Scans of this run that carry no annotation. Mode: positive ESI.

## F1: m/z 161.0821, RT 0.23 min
strong (>30%): 68.0500 93.0451 120.0559 161.0822
medium (5-30%): 79.0297 95.0608 96.0447 119.0605 121.0638 134.0713

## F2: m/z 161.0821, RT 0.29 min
strong (>30%): 93.0451 120.0557 161.0821
medium (5-30%): 54.0346 68.0500 95.0609 96.0448 119.0605 121.0641 134.0713

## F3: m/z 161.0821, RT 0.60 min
strong (>30%): 68.0500 93.0451 120.0557 161.0820
medium (5-30%): 92.0497 95.0607 96.0448 119.0608 121.0641 134.0713

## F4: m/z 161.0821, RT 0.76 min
strong (>30%): 68.0500 93.0451 120.0557 161.0822
medium (5-30%): 54.0345 95.0609 96.0446 119.0605 121.0642 134.0713

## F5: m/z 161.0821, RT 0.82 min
strong (>30%): 93.0451 120.0557 121.0638 161.0821
medium (5-30%): 68.0500 79.0295 95.0606 105.0702 119.0856 134.0713

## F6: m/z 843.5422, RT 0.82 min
strong (>30%): 503.2440 565.2445
medium (5-30%): 477.2657 491.2073 492.2126 504.2480 521.2543 522.2576 537.2494 566.2474

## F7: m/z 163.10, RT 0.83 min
strong (>30%): 113.9638 131.9741
medium (5-30%): 72.9376 90.9480 112.9670
weak (<5%): 71.9408 84.9601 99.9483 133.9534

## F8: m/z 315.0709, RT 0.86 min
strong (>30%): 167.0339 177.0184 181.0133 191.0340 195.0292 205.0505 207.0288 219.0285 233.0438 249.0394

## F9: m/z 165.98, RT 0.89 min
strong (>30%): 79.0217 114.9864 123.9916 142.9669
medium (5-30%): 61.0113 62.0191 115.9643 143.9670 150.9510 157.0109

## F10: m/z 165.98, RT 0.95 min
strong (>30%): 142.9669
medium (5-30%): 61.0113 62.0191 79.0218 114.9864 120.0810 123.9915 143.9670 150.9511 157.0110

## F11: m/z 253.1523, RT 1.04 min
strong (>30%): 253.1522
medium (5-30%): 61.0113 192.9621
weak (<5%): 191.1207 210.1810

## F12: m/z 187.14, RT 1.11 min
strong (>30%): 114.0915
medium (5-30%): 55.9351 88.0220 90.9480 105.9350 128.9507 135.9453 142.9503 163.9402 181.9505

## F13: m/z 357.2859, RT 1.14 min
strong (>30%): 114.0915 227.1752 244.2018 340.2590 357.2860
medium (5-30%): 96.0811 131.1178 209.1646 322.2491 339.2755

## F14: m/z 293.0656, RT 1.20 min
strong (>30%): 85.0290 159.0442 187.0391 193.0497 215.0340 219.0654 221.0446 247.0603 263.0552 275.0552

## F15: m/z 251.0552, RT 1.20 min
strong (>30%): 177.0548 205.0498 219.0290 233.0447
medium (5-30%): 119.0495 147.0442 173.0237 175.0392 191.0340 206.0534

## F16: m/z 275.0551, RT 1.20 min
strong (>30%): 159.0443 187.0391 204.0419 205.0497 215.0342 219.0654 233.0446 247.0604 260.0318 275.0551

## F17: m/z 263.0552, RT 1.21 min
strong (>30%): 175.0392 195.0291 245.0448
medium (5-30%): 147.0443 189.0548 207.0655 217.0498 227.0341 230.0213 235.0603

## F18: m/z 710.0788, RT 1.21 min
strong (>30%): 321.9774 322.9850 333.9775 334.9850 418.0199
medium (5-30%): 221.0449 281.9823 287.9727 307.9618 400.0088

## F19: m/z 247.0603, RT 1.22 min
strong (>30%): 159.0441 187.0389 204.0417 215.0339 219.0652 232.0366 247.0601
medium (5-30%): 131.0491 176.0467 191.0703

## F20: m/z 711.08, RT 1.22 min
strong (>30%): 321.9768 322.9845 334.9845
medium (5-30%): 221.0443 264.9792 307.9613 323.9876 333.9772 401.0160 418.0197

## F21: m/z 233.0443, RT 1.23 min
strong (>30%): 205.0495 233.0444
medium (5-30%): 162.0311 173.0233 177.0546 190.0261 206.0529 218.0209
weak (<5%): 145.0285 149.0598

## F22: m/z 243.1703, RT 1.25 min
strong (>30%): 85.0653 114.0916
medium (5-30%): 113.0600 115.0949 131.1180
weak (<5%): 208.1332

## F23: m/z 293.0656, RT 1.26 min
strong (>30%): 85.0289 159.0441 187.0390 193.0497 215.0338 219.0651 221.0444 247.0601 263.0546 275.0547

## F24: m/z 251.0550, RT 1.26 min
strong (>30%): 177.0547 205.0496 219.0288 233.0445
medium (5-30%): 147.0440 173.0233 175.0389 191.0338 206.0530 234.0481

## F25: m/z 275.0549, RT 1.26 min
strong (>30%): 159.0441 187.0390 204.0415 205.0494 215.0340 219.0653 233.0446 247.0601 260.0316 275.0551

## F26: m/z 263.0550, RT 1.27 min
strong (>30%): 175.0388 195.0288 245.0443
medium (5-30%): 147.0440 189.0544 207.0654 217.0495 227.0341 230.0207 235.0594

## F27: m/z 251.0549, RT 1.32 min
strong (>30%): 177.0544 205.0494 219.0291 233.0442
medium (5-30%): 91.0576 147.0442 173.0232 175.0389 191.0340 206.0529

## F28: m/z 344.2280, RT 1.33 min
strong (>30%): 89.0601 133.0858
medium (5-30%): 114.0914 140.9223

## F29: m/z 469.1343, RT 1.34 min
strong (>30%): 153.0182
medium (5-30%): 64.0949 171.0288
weak (<5%): 66.9702 85.0290 97.0286 109.0290 127.0388 154.0219 155.0709

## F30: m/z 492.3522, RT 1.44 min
strong (>30%): 492.3518
weak (<5%): 106.9646 130.8752 147.1654 344.9637 382.0608

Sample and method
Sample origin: Euphorbiaceae
Mass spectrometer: Q-Exactive Plus
Preparation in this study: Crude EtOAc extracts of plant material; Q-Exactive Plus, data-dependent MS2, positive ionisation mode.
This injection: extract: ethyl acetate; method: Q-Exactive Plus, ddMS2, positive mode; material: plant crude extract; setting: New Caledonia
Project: New Caledonian Euphorbiaceae part1
